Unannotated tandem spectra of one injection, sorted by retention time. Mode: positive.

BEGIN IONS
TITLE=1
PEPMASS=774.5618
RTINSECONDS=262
756.5523 100
774.5600 98
184.0724 24
END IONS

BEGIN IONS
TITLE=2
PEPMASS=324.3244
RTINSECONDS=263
324.3253 100
223.1081 13
279.0913 7
282.1814 5
139.0148 5
307.2489 4
84.0833 4
88.1138 3
241.1649 3
282.1452 3
END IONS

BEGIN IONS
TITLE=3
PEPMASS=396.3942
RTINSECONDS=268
59.0627 100
396.3934 71
297.1942 5
338.3312 3
351.3358 3
297.1662 2
100.1104 2
127.0874 2
309.1867 1
241.1777 1
END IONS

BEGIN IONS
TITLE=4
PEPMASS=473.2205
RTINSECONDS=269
417.1583 100
473.2208 49
147.0206 12
361.0959 9
305.0337 5
229.0031 4
165.0308 4
147.1158 3
210.9920 3
159.0204 2
END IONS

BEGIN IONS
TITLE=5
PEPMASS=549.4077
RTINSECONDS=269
532.4067 100
265.1064 25
432.3893 20
266.1095 18
165.0900 14
514.3992 8
166.0938 7
431.3867 3
531.4088 3
149.0950 2
END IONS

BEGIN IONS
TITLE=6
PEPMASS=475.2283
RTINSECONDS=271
419.1642 100
475.2265 65
418.1590 28
147.0197 8
417.1635 7
363.1025 6
362.1021 4
165.0298 3
147.1156 3
306.0419 2
END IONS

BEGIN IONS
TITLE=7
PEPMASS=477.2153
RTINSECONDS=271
417.1581 100
335.1761 57
361.0959 37
279.1140 31
271.2051 20
223.0507 17
305.0321 16
215.1422 11
477.2154 6
213.1628 4
END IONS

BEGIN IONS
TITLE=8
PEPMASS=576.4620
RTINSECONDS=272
576.4704 100
559.4720 40
520.1094 39
479.0820 38
463.0478 21
559.3564 14
88.1120 10
503.2945 9
541.4626 9
476.3448 4
END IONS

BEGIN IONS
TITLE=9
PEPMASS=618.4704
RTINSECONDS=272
618.4750 100
88.0759 14
601.4324 12
88.1147 10
100.1156 7
519.3581 7
573.3014 6
559.1689 6
146.1573 2
145.0953 2
END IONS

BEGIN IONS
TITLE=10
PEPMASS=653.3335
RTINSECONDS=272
608.3019 100
447.1728 57
622.1422 34
495.2992 30
END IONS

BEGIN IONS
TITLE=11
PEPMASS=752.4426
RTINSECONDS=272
752.4448 100
132.1383 34
653.3246 30
653.3480 24
447.1745 12
391.1097 9
692.3260 6
115.0885 3
100.1087 3
245.0949 2
END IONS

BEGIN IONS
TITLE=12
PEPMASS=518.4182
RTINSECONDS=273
518.4186 100
100.1127 54
473.3206 40
417.1584 26
361.1889 26
417.2551 24
83.0874 6
305.1271 5
102.0935 4
335.1728 4
END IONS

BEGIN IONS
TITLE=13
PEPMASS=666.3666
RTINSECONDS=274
666.3680 100
621.3101 95
509.1855 10
565.2469 8
453.1228 3
335.1759 2
433.1553 2
279.1144 1
223.0520 1
271.2043 1
END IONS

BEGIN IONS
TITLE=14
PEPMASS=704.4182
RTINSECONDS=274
644.2947 100
605.3151 66
704.4199 35
643.3002 9
184.0753 2
84.0805 2
225.0592 2
END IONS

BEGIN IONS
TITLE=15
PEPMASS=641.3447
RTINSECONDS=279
624.3189 100
641.3464 17
568.2564 16
512.1940 15
511.1911 11
567.2529 5
623.3165 5
455.1291 3
456.1310 3
510.1870 2
END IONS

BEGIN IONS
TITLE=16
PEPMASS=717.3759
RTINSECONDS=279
717.3757 100
184.0732 38
97.0763 32
621.3184 9
616.1646 4
659.2732 3
96.9206 1
622.3409 1
END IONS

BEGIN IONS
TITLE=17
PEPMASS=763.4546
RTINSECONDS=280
143.1537 100
703.2971 40
143.1171 35
621.3101 6
643.2848 4
722.2610 4
622.3093 3
184.0698 2
719.3085 2
721.3051 2
END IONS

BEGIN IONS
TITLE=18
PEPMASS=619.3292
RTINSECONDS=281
431.1406 100
509.2086 18
END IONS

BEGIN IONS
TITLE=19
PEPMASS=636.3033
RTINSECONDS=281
619.2883 100
621.3062 75
565.2360 19
509.1831 13
337.1525 11
533.2175 9
337.1740 7
371.0946 5
621.3393 5
522.9651 4
END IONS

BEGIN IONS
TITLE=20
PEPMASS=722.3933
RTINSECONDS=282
621.3085 100
102.1291 29
100.1134 16
623.3132 12
101.1149 8
509.1849 7
565.2444 6
622.3115 5
720.1223 2
453.1223 2
END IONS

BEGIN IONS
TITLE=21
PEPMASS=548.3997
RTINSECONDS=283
548.4075 100
376.3936 19
394.4057 13
530.3945 10
531.4016 8
265.1032 4
474.3729 4
531.2728 3
165.0902 3
513.4056 1
END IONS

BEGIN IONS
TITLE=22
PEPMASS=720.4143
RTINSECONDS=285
720.4136 100
100.1135 15
621.3098 12
83.0871 1
718.1194 1
509.1858 1
565.2484 1
184.0740 1
END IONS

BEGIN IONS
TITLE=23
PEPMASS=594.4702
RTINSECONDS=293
594.4740 100
100.1128 18
432.3907 5
419.3501 5
495.3593 4
479.3792 4
495.3779 4
487.0555 4
391.3228 4
508.4325 3
END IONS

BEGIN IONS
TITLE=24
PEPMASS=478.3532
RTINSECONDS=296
88.1136 100
88.0765 29
433.3332 6
149.0185 5
417.1547 4
355.0675 4
221.0807 3
391.2891 3
133.0799 3
395.1885 2
END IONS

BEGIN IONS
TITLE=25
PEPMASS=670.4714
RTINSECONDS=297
670.4692 100
653.4520 65
519.3618 19
501.3522 16
385.2901 13
119.0856 11
385.3093 9
625.3920 7
653.4111 6
239.2414 5
END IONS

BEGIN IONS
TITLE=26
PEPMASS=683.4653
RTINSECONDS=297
683.4644 100
623.4353 31
623.3217 23
623.2980 19
566.2526 11
545.2772 11
622.3110 4
563.3049 4
59.0676 3
598.4557 2
END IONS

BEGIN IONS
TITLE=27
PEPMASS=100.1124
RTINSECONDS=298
55.0581 100
83.0877 73
100.1142 58
53.0421 4
END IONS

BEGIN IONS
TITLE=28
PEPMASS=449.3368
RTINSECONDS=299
449.3356 100
59.0626 63
350.3498 7
350.3328 4
298.2889 3
84.0811 2
END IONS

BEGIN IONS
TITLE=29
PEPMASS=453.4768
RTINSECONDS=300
354.3719 100
453.4761 96
100.1134 49
366.2501 15
88.1160 13
352.3576 11
239.1501 9
353.3717 9
393.3027 6
102.1320 5
END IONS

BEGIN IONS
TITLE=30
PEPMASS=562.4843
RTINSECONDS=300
562.4800 100
100.1136 48
545.5192 4
88.1134 2
83.0896 2
172.1008 2
74.0954 1
END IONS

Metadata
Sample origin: Homo sapiens
Material: plasma
Treatment: rest
Clinical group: scleroderma, high risk, normal pulmonary pressures
Method: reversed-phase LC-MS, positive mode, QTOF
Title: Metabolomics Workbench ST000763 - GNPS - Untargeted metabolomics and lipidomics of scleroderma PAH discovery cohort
